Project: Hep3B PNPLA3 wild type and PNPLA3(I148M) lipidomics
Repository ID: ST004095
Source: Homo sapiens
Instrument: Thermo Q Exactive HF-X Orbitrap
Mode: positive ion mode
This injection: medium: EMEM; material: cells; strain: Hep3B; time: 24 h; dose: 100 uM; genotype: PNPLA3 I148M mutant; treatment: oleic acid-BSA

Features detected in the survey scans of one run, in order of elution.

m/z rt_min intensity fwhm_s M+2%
815.6523 19.67 2.6e6 7 -
1577.3705 19.67 2.5e6 4 -
813.9034 19.67 2.5e6 6 -
827.6595 19.67 2.2e6 6 -
205.1861 19.67 1.9e6 13 -
205.4319 19.67 1.8e6 4 -
496.4214 19.67 1.6e6 17 -
205.4366 19.67 1.2e6 4 -
876.7629 19.69 8.2e6 8 29
1628.3913 19.69 4.8e6 7 50
1545.3966 19.69 4.6e6 5 70
963.9056 19.69 2.0e6 63 -
211.6901 19.69 1.7e6 13 -
803.7129 19.69 1.4e6 5 -
1654.4156 19.71 3.3e6 13 80
829.7270 19.71 2.2e6 13 -
205.1809 19.71 1.8e6 13 -
902.7833 19.72 7.1e6 16 22
214.3501 19.72 4.7e6 14 -
1681.4350 19.72 3.2e6 11 -
839.5923 19.72 2.6e6 6 -
211.6846 19.72 2.2e6 11 -
888.7971 19.73 3.1e6 7 -
960.8011 19.73 2.6e6 22 -
302.7934 19.73 1.6e6 16 -
211.9357 19.73 1.3e6 10 -
927.7401 19.75 7.7e6 5 26
623.5031 19.75 5.4e6 5 -
1827.5378 19.75 3.8e6 5 -
978.8113 19.75 3.5e6 5 -
943.7142 19.75 3.1e6 5 -
906.7630 19.75 2.0e6 12 -
1801.5232 19.76 5.1e6 4 -
879.7348 19.76 4.6e6 8 -
1776.5096 19.76 4.0e6 5 -
597.4873 19.76 2.9e6 6 -
1758.4700 19.76 1.8e6 4 -
869.6871 19.76 1.1e6 11 -
713.6546 19.76 1.0e6 10 -
901.7255 19.78 7.0e6 6 -
880.3556 19.78 2.2e6 7 -
854.0055 19.78 2.2e6 11 -
918.7026 19.78 1.6e6 6 -
855.0214 19.78 1.5e6 11 -
218.1885 19.80 1.5e6 6 -
218.1938 19.80 1.2e6 8 -
867.6839 19.81 4.4e6 14 -
1707.4494 19.81 2.4e6 9 -
1250.1347 19.81 2.3e6 5 -
1267.1621 19.81 2.2e6 4 -
842.6711 19.81 1.7e6 5 -
946.8400 19.82 3.0e6 5 -
839.6012 19.82 1.6e6 4 -
1637.4613 19.82 1.6e6 5 -
827.6530 19.82 1.5e6 4 -
723.6009 19.84 2.1e6 12 -
1714.4948 19.84 1.7e6 5 -
552.5059 19.84 1.6e6 10 -
782.7223 19.85 8.7e6 5 -
928.7959 19.85 6.5e6 9 -
893.6995 19.85 4.0e6 7 27
865.2822 19.85 2.3e6 6 -
746.6595 19.85 1.8e6 11 -
729.6561 19.85 1.6e6 22 -
686.6272 19.87 8.4e6 253 -
1729.5129 19.87 6.3e6 11 -
919.7133 19.87 4.9e6 5 -
627.5339 19.87 2.9e6 8 -
920.8256 19.87 2.7e6 11 -
855.7420 19.87 2.6e6 16 -
986.8171 19.87 2.3e6 7 -
889.7253 19.87 1.4e6 4 -
838.7863 19.87 1.2e6 4 -
599.5030 19.89 7.4e6 8 -
1754.5250 19.89 7.1e6 6 29
955.8148 19.89 3.4e6 6 -
1423.0366 19.89 2.1e6 5 -
701.5829 19.89 1.2e6 10 -
1004.8272 19.91 6.8e6 6 -
214.3512 19.91 5.1e6 12 -
990.8432 19.91 4.0e6 5 -
932.7769 19.91 3.7e6 5 -
989.8304 19.91 2.5e6 7 -
1458.0418 19.91 2.3e6 13 -
237.4533 19.91 1.7e6 5 -
969.7288 19.93 6.7e6 5 37
237.1959 19.93 2.8e6 5 -
918.8075 19.93 1.4e6 12 -
1809.4950 19.93 1.2e6 5 -
1777.5242 19.95 7.3e6 7 -
1791.5378 19.95 4.6e6 5 74
953.8141 19.95 3.9e6 5 -
1626.4643 19.95 2.6e6 5 -
230.9432 19.95 2.0e6 4 -
237.2027 19.95 1.8e6 5 -
302.7888 19.95 1.8e6 11 -
1739.5080 19.96 8.0e6 5 94
535.4721 19.96 6.4e6 6 -
561.4876 19.96 5.7e6 8 -
978.8111 19.96 5.7e6 5 -
623.5029 19.96 5.5e6 5 -
1713.4931 19.96 5.2e6 4 -
589.5191 19.96 4.6e6 8 -
943.7141 19.96 4.4e6 6 -
905.7564 19.96 4.2e6 7 -
1652.4793 19.96 3.1e6 5 -
230.6984 19.96 2.0e6 5 -
563.5031 19.97 8.3e6 6 -
984.8769 19.97 7.9e6 143 -
509.4561 19.97 2.6e6 5 -
1801.5222 19.97 2.5e6 5 -
384.3258 19.97 1.7e6 18 -
700.6062 19.97 1.6e6 23 -
658.5105 19.97 1.5e6 16 -
1638.4607 19.97 1.5e6 5 -
1705.5128 19.97 1.5e6 3 -
551.5034 19.99 5.0e6 6 -
839.7095 19.99 4.5e6 9 -
1689.4907 19.99 4.4e6 7 73
901.7265 19.99 3.5e6 5 -
1663.4744 19.99 3.1e6 9 -
879.7364 19.99 2.8e6 5 -
813.6937 19.99 2.7e6 7 -
890.7819 19.99 2.6e6 8 -
1678.4942 19.99 2.4e6 5 -
1459.0437 19.99 2.3e6 13 -
658.5958 19.99 1.8e6 41 -
482.4053 19.99 1.3e6 7 -
962.8165 20.00 6.1e6 10 54
1742.5245 20.00 5.6e6 13 -
1449.0517 20.00 5.1e6 14 58
562.4909 20.00 2.3e6 6 -
537.4873 20.00 1.9e6 5 -
1702.4948 20.00 1.9e6 4 -
917.7992 20.00 1.9e6 6 -
1424.0404 20.00 1.8e6 4 -
1818.5578 20.00 1.5e6 4 -
548.4754 20.00 1.2e6 4 -
1447.0365 20.00 1.2e6 5 -
865.7261 20.02 4.1e6 6 -
718.6458 20.02 2.5e6 127 -
601.5188 20.02 2.4e6 6 -
746.6594 20.02 2.2e6 11 -
893.6992 20.02 1.9e6 5 -
846.8026 20.02 1.8e6 8 -
1474.0548 20.02 1.8e6 6 -
438.3782 20.02 1.2e6 5 -
891.7407 20.04 2.3e6 5 -
587.5035 20.04 1.9e6 5 -
723.6017 20.04 1.9e6 10 -
1794.5578 20.05 3.1e6 10 -
955.7709 20.06 7.2e6 8 -
1768.5362 20.06 4.8e6 14 30
1006.8402 20.06 3.4e6 6 -
971.7456 20.06 2.2e6 7 -
1819.5649 20.06 1.8e6 6 -
992.8572 20.08 1.8e6 5 -
1744.5319 20.08 1.6e6 6 -
1836.5295 20.09 4.0e6 5 76
924.2829 20.09 3.1e6 5 -
666.6581 20.09 2.1e6 9 -
683.6565 20.09 1.9e6 22 -
965.8293 20.11 4.6e6 5 -
231.1956 20.11 3.6e6 5 -
919.7153 20.11 3.2e6 4 -
231.2027 20.11 3.1e6 5 -
1811.5156 20.11 2.8e6 5 -
985.8806 20.11 2.7e6 10 -
231.4533 20.11 2.1e6 5 -
940.8267 20.11 2.0e6 8 -
203.6157 20.11 1.7e6 6 -
651.5346 20.13 7.6e6 5 -
916.6300 20.13 6.5e6 5 -
933.0790 20.13 6.3e6 4 -
1883.5997 20.13 5.8e6 5 71
881.7570 20.13 5.2e6 6 -
933.7891 20.13 3.7e6 5 -
231.4468 20.13 2.3e6 6 -
957.7800 20.13 1.8e6 8 -
339.2893 20.13 1.7e6 8 -
599.5028 20.14 6.2e6 5 -
224.6982 20.14 2.3e6 6 -
1703.5059 20.17 4.8e6 6 -
1736.5602 20.17 3.6e6 6 -
842.5796 20.18 4.6e6 7 -
857.0609 20.18 4.3e6 5 -
848.3141 20.18 2.8e6 7 -
841.5869 20.20 7.4e6 7 -
1635.5230 20.20 6.7e6 5 -
218.6921 20.20 3.5e6 14 -
868.2608 20.22 6.7e6 7 -
875.8683 20.22 5.7e6 12 -
218.9433 20.22 3.4e6 10 -
218.6983 20.22 3.4e6 14 -
212.1886 20.22 3.1e6 10 -
831.7421 20.22 3.0e6 7 -
212.1939 20.22 2.9e6 11 -
218.9486 20.22 2.7e6 11 -
214.3500 20.23 8.4e6 7 -
856.0471 20.23 7.1e6 7 -
883.4147 20.23 6.1e6 7 -
302.7927 20.25 2.7e6 15 -
212.4393 20.25 2.6e6 7 -
1601.4646 20.26 7.8e6 5 -
827.7097 20.26 3.8e6 9 -
1833.5857 20.28 3.1e6 8 -
214.3535 20.29 6.7e6 15 -
1761.5647 20.29 6.5e6 5 -
892.9475 20.29 4.7e6 10 -
908.7600 20.29 4.5e6 11 -
857.7586 20.29 4.3e6 11 -
901.8882 20.29 4.1e6 7 -
893.9369 20.29 2.8e6 8 -
225.1960 20.29 2.6e6 10 -
225.2020 20.29 2.3e6 11 -
1711.4851 20.31 4.1e6 10 -
1737.4995 20.31 3.4e6 5 -
1693.5224 20.34 5.6e6 4 81
931.8140 20.34 4.2e6 13 -
860.7675 20.34 3.7e6 6 -
895.7152 20.34 3.6e6 10 -
1668.5081 20.34 2.4e6 5 -
1770.5619 20.34 2.3e6 5 -
746.6598 20.34 1.9e6 18 -
909.7845 20.37 6.9e6 5 -
1763.5161 20.37 2.9e6 5 -
947.7444 20.37 2.9e6 5 -
982.8421 20.38 6.3e6 5 -
956.8258 20.38 5.9e6 5 32
883.7751 20.38 5.4e6 5 -
1027.8545 20.38 4.5e6 4 -
1026.8464 20.38 4.0e6 5 -
665.5978 20.38 3.9e6 20 -
918.6210 20.38 2.6e6 5 -
942.8422 20.38 2.6e6 8 -
967.8421 20.38 2.5e6 5 -
1815.5493 20.38 2.5e6 4 -
231.6999 20.38 1.7e6 5 -
614.4841 20.38 1.6e6 9 -
901.2918 20.38 1.6e6 5 -
921.7296 20.40 4.2e6 9 -
665.6549 20.40 4.0e6 284 -
274.2737 20.41 2.7e6 14 -
990.8488 20.41 2.4e6 12 -
302.7892 20.41 1.6e6 6 -
1774.5820 20.43 7.0e6 7 -
944.8278 20.43 5.6e6 5 -
1848.6035 20.43 4.6e6 5 -
909.7315 20.43 2.1e6 5 -
658.5955 20.43 2.0e6 17 -
1765.5256 20.43 1.8e6 6 -
617.5498 20.43 1.4e6 8 -
1719.5377 20.44 8.0e6 8 78
759.6725 20.44 2.1e6 12 -
967.8843 20.44 2.0e6 8 -
871.2588 20.44 1.8e6 4 -
1821.5821 20.46 4.2e6 5 -
855.4222 20.46 3.2e6 5 -
870.2438 20.46 3.2e6 4 -
883.7165 20.46 3.2e6 6 -
1713.4968 20.46 2.7e6 4 -
666.6013 20.46 2.3e6 16 -
215.6981 20.46 1.9e6 5 -
215.6924 20.46 1.8e6 5 -
931.8448 20.46 1.6e6 5 -
918.8107 20.47 8.1e6 5 -
1885.6141 20.47 2.3e6 7 -
653.5504 20.49 8.7e6 5 -
935.8041 20.49 5.5e6 4 -
1795.5688 20.49 5.1e6 4 -
1859.6030 20.49 2.7e6 7 -
723.6010 20.49 2.1e6 11 -
1777.5269 20.49 2.1e6 6 -
1803.5431 20.49 1.3e6 6 -
1835.6022 20.50 8.0e6 5 -
931.7734 20.50 7.6e6 5 -
841.7255 20.50 7.4e6 5 -
1770.5587 20.50 3.6e6 4 -
699.6035 20.50 3.6e6 19 -
955.7795 20.50 2.2e6 6 -
718.6459 20.50 2.0e6 16 -
963.9058 20.50 1.5e6 7 -
1861.6164 20.52 8.6e6 9 -
991.8526 20.52 2.8e6 7 -
687.6301 20.52 2.4e6 21 -
1886.6202 20.53 3.0e6 11 -
419.3151 20.53 1.3e6 8 -
1034.8732 20.55 7.9e6 6 -
999.7790 20.55 5.1e6 6 -
1849.6154 20.55 5.1e6 5 94
962.8254 20.55 4.6e6 5 -
244.7071 20.55 2.6e6 5 -
1875.6335 20.55 2.3e6 5 81
244.9652 20.55 1.8e6 4 -
683.6566 20.55 1.8e6 15 -
244.9583 20.55 1.7e6 5 -
302.7884 20.55 1.3e6 4 -
969.9553 20.56 5.0e6 4 -
987.8637 20.56 4.9e6 5 -
1020.8927 20.56 4.2e6 4 -
970.9436 20.56 3.8e6 4 -
1019.8762 20.56 3.8e6 5 -
985.8807 20.56 2.5e6 20 -
244.7148 20.56 2.3e6 4 -
1008.8569 20.58 8.4e6 5 -
936.8082 20.58 6.7e6 4 -
935.8042 20.58 6.1e6 5 -
944.2899 20.58 5.4e6 3 -
961.4915 20.58 4.8e6 7 -
994.8735 20.58 3.9e6 4 -
667.6126 20.58 3.9e6 24 -
945.2791 20.58 3.1e6 7 -
993.8615 20.58 2.9e6 6 -
238.2106 20.58 2.5e6 4 -
570.4573 20.58 2.3e6 15 -
973.7617 20.59 4.8e6 6 -
654.5533 20.59 4.0e6 5 -
683.6083 20.59 3.7e6 24 -
657.5926 20.59 2.7e6 22 -
238.2035 20.59 2.3e6 4 -
1893.5908 20.59 1.8e6 6 -
931.7729 20.61 7.3e6 4 -
745.6564 20.61 5.0e6 22 -
666.6588 20.61 2.4e6 17 -
824.7687 20.62 5.6e6 4 -
966.8489 20.62 5.5e6 4 -
923.7435 20.62 4.5e6 4 -
482.4050 20.62 1.6e6 9 -
885.7890 20.65 6.3e6 5 -
225.6996 20.65 6.3e6 7 -
225.7064 20.65 5.7e6 8 -
225.9506 20.65 3.4e6 6 -
225.9569 20.65 3.0e6 7 -
895.9268 20.67 7.3e6 6 -
911.8177 20.67 7.2e6 6 -
903.9851 20.67 3.8e6 5 -
903.3042 20.68 4.2e6 7 -
1785.5845 20.70 4.8e6 9 -
869.2581 20.73 8.5e6 7 -
884.4425 20.73 8.3e6 6 -
214.3538 20.73 6.5e6 8 -
870.2495 20.73 4.9e6 7 -
885.4584 20.73 4.6e6 6 -
219.1962 20.73 3.2e6 6 -
219.4525 20.73 3.0e6 5 -
219.4471 20.73 2.9e6 7 -
881.8060 20.73 2.8e6 6 -
881.7566 20.74 7.9e6 12 -
302.7901 20.74 2.8e6 8 -
843.5742 20.76 6.2e6 5 -
631.5640 20.76 4.0e6 11 -
212.9485 20.76 1.8e6 4 -
932.8311 20.77 6.3e6 9 -
858.0881 20.77 5.7e6 4 -
212.6977 20.77 2.5e6 5 -
575.5028 20.79 6.6e6 10 -
992.8650 20.79 5.6e6 6 -
606.5531 20.79 5.4e6 6 -
523.4715 20.79 5.0e6 5 -
1716.5130 20.79 2.3e6 4 -
580.5382 20.80 5.6e6 4 -
1030.8798 20.80 3.6e6 16 -
701.5831 20.80 1.4e6 17 -
1697.5545 20.82 7.1e6 4 71
1723.5693 20.82 6.7e6 6 70
601.5189 20.82 5.5e6 6 -
923.7448 20.82 2.5e6 4 -
383.3302 20.82 2.0e6 4 -
1775.6009 20.83 8.6e6 10 75
882.7602 20.83 5.5e6 10 -
958.8439 20.83 5.3e6 4 -
274.2737 20.83 2.0e6 17 -
1839.6338 20.85 6.9e6 7 83
658.5952 20.85 2.2e6 16 -
1057.8963 20.85 1.9e6 14 -
570.4574 20.85 1.7e6 18 -
963.5343 20.85 1.4e6 7 -
963.8364 20.86 2.9e6 4 -
949.7610 20.86 1.8e6 9 -
1879.6641 20.88 7.1e6 4 76
681.5814 20.88 6.5e6 5 -
1891.6624 20.88 5.7e6 5 -
1865.6460 20.88 5.4e6 6 86
1944.6991 20.88 4.4e6 4 -
1917.6789 20.88 4.2e6 4 88
972.8572 20.88 3.7e6 5 -
627.5342 20.88 2.1e6 5 -
975.7760 20.88 1.8e6 6 -
245.2115 20.88 1.5e6 4 -
245.2182 20.88 1.4e6 4 -
921.7875 20.89 7.4e6 6 34
1816.6344 20.89 7.2e6 4 -
862.7856 20.89 6.3e6 4 -
959.8025 20.89 6.1e6 7 -
655.5652 20.89 3.1e6 9 -
937.8214 20.89 2.5e6 8 -
690.6186 20.91 6.1e6 4 -
933.7873 20.91 5.8e6 10 -
937.7630 20.91 1.9e6 4 -
1806.5726 20.91 1.5e6 8 -
